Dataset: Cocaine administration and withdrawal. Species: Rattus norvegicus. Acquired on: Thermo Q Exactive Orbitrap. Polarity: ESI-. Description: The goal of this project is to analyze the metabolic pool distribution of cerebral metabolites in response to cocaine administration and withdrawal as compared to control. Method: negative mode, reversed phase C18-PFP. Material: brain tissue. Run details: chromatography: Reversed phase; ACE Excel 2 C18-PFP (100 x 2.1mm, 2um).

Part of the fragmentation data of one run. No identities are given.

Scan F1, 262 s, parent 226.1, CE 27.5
mz,intensity
184.1,100
182.2,6
185.0,4
167.2,3

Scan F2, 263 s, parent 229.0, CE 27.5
mz,intensity
111.1,100
189.0,25
184.8,22
154.9,6
210.2,5
211.1,4

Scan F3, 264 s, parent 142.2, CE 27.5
mz,intensity
142.0,100
127.1,7
71.0,5
113.1,4
101.1,2
133.3,2
57.9,2
124.8,2
99.0,2
139.1,1
97.0,1

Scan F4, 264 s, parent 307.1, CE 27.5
mz,intensity
259.1,100
261.2,98
260.2,20
262.2,17
279.1,9
289.2,5
233.1,5
245.1,3
257.2,3

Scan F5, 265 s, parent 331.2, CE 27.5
mz,intensity
287.1,100
161.9,64
269.3,64
313.3,48
243.1,42
288.2,25
270.2,12
314.3,6
253.0,6
189.1,5
163.0,4
295.1,4

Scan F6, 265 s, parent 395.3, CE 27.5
mz,intensity
351.1,100
377.0,82
362.1,45
394.9,31
352.1,31
378.1,30
372.2,30
350.4,24
255.1,24
345.3,23
376.1,23
229.0,23
364.4,21
223.1,17
335.1,16
321.2,15
250.1,15
332.1,14
358.1,13
195.4,12
334.1,12
231.2,12
326.2,10
341.1,10
265.0,10
251.1,10
308.2,10
302.1,9
337.2,9
197.1,8
181.1,8
259.0,8
313.0,8
336.1,8
355.5,8
353.1,7

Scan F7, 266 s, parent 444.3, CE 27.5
mz,intensity
426.3,100
145.9,57
315.3,55
427.3,53
127.9,47
400.4,40
271.2,32
401.4,21
399.2,12
314.3,10
253.2,9
385.1,8
225.1,8
316.2,7
382.2,7
272.2,5
341.0,4
369.2,3
350.0,3
363.3,3
306.8,3

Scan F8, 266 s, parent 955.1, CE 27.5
mz,intensity
937.9,100
937.3,58
928.8,34
931.8,27
934.6,19
934.0,16
940.1,15
940.9,4
926.0,3

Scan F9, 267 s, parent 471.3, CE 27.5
mz,intensity
453.1,100
426.4,61
428.1,57
451.9,45
410.1,40
454.3,34
427.3,31
396.4,28
425.2,26
413.4,21
357.7,18
224.8,16
153.9,15
365.5,13
148.2,12
251.4,12
383.3,12
442.3,11
369.1,11
354.4,9
209.1,9
432.6,8
424.3,8
353.2,7
431.8,7
397.3,7
371.4,7
434.4,7
193.1,6
323.5,6
444.6,6
400.8,6
470.9,6
359.1,6
298.0,6
177.3,6

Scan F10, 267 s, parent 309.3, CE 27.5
mz,intensity
247.1,100
291.2,58
248.2,18
292.3,11
265.2,3

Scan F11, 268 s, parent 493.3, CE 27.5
mz,intensity
475.3,100
476.3,21
373.4,17
374.5,4
391.4,3

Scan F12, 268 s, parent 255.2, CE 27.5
mz,intensity
211.1,100
212.1,42
210.2,9
237.1,7
255.1,5
127.3,3

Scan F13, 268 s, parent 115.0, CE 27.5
mz,intensity
115.0,100
71.0,5
96.9,2

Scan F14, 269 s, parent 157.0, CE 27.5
mz,intensity
157.0,100
139.0,5
113.1,4
112.2,1
126.7,1
138.0,1
115.8,1

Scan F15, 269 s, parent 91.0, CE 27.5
mz,intensity
90.9,100
70.9,6
58.9,6
88.9,2

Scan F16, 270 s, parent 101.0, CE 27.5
mz,intensity
101.0,100
56.9,10

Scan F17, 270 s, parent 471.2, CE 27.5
mz,intensity
453.3,100
452.3,22
396.4,21
427.2,19
426.3,19
454.3,15
154.1,7
395.6,7
439.7,6
397.4,6
442.3,6
402.0,6
194.9,6
428.2,6
379.4,5
438.7,5
355.3,5
196.2,5
354.1,4
383.2,4
366.9,4
435.2,4
335.0,4
279.2,3
353.1,3
403.0,3

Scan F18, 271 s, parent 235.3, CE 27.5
mz,intensity
78.9,100
220.1,28
191.1,8
192.2,6
218.0,5
216.5,5
190.5,5
206.0,5
160.9,4
217.1,4

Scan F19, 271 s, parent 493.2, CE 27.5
mz,intensity
475.2,100
373.3,50
476.3,30
374.3,13
457.4,10
449.4,8
492.9,5

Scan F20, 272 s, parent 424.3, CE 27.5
mz,intensity
406.2,100
295.2,54
379.2,42
380.3,26
128.1,22
407.1,20
296.3,12
355.3,9
381.4,5
405.1,3

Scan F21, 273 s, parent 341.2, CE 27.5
mz,intensity
223.1,100
297.1,16
298.2,16
323.2,5
241.2,4

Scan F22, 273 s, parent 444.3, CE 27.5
mz,intensity
426.2,100
400.3,81
146.0,59
427.2,54
127.9,37
271.2,33
401.3,32
315.3,26
314.2,24
225.0,21
399.2,17
385.1,16
338.5,8
180.9,8
382.2,6
383.6,6
367.9,5
339.4,5
319.3,5
371.3,4
431.1,4
355.1,4
316.2,4
377.2,4
354.0,3
194.2,3
369.3,3
269.8,3

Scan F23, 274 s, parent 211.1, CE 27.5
mz,intensity
154.1,100
167.1,50

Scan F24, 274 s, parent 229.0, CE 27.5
mz,intensity
188.9,100
184.8,96
211.2,60
183.1,33
212.3,10
167.1,8
196.2,6
229.2,5
190.0,4
153.3,4
170.0,4

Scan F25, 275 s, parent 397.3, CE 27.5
mz,intensity
379.2,100
353.0,90
352.2,77
334.4,49
378.2,43
381.5,37
375.1,28
318.3,28
354.2,28
197.9,27
279.2,27
317.2,24
355.6,24
368.2,24
366.4,22
397.1,22
249.3,20
380.5,20
336.0,18
261.2,15
338.1,15
289.3,15
292.8,14
155.0,13
341.5,12
327.4,12
295.6,12
328.8,12
387.8,11
321.3,11
165.7,11
365.3,11
160.9,10
164.8,10
367.1,10
299.5,9

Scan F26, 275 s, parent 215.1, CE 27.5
mz,intensity
169.1,100
197.0,17
170.2,12
113.0,9
179.2,8
171.1,8
195.1,5
85.1,3

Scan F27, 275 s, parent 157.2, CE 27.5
mz,intensity
157.1,100
113.1,2
139.2,1

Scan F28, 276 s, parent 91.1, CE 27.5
mz,intensity
91.0,100
70.9,4
59.0,4
88.9,3

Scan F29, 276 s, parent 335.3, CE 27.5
mz,intensity
295.0,100
317.2,31
275.3,17
273.2,15
257.2,13
187.1,12
274.5,10
291.2,9
292.1,6
290.4,5
299.2,5
316.4,5
272.4,4
100.9,4
241.2,4
260.2,4
276.3,4
188.0,3
204.9,3
308.2,3

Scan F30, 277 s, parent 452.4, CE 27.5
mz,intensity
154.0,100
297.2,37
434.1,3
